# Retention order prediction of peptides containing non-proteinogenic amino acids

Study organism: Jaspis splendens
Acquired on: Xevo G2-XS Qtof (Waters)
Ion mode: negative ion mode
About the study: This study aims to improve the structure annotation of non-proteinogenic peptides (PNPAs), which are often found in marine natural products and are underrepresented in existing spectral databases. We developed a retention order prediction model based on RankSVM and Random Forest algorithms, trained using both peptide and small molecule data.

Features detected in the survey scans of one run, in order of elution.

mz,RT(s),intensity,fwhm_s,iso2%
117.928,546,3.5e2,1,-
956.029,546,2.8e2,1,-
958.005,546,2.3e2,0,-
216.850,546,2.4e2,2,-
957.524,546,2.4e2,1,-
229.185,547,3.1e2,1,-
980.016,547,2.5e2,1,-
339.202,547,3.3e2,1,-
957.028,547,2.7e2,1,-
100.930,547,4.2e2,1,-
117.931,547,3.1e2,3,-
312.168,547,2.7e2,1,-
216.853,548,3.0e2,1,-
100.937,548,5.5e2,1,-
1017.069,548,2.3e2,1,-
999.004,548,4.4e2,0,-
957.037,548,3.2e2,1,-
994.049,548,2.2e2,1,-
1881.064,548,3.0e2,0,-
312.173,548,2.4e2,1,-
993.038,548,3.8e2,2,-
987.525,548,3.2e2,1,-
973.005,548,2.9e2,1,-
965.547,548,2.3e2,1,-
895.496,549,2.5e2,0,-
896.012,549,3.1e2,1,-
1997.986,549,4.9e2,1,-
956.516,549,4.7e2,1,-
979.549,549,3.1e2,1,-
1000.484,549,4.5e2,1,-
941.565,549,3.6e2,1,-
988.037,549,3.3e2,1,-
979.015,549,3.2e2,1,-
992.515,549,2.5e2,1,-
229.187,549,2.5e2,0,-
966.025,549,2.7e2,1,-
2000.975,549,2.7e2,1,-
312.166,549,2.4e2,1,-
1912.086,549,2.7e2,0,-
895.477,549,2.2e2,1,-
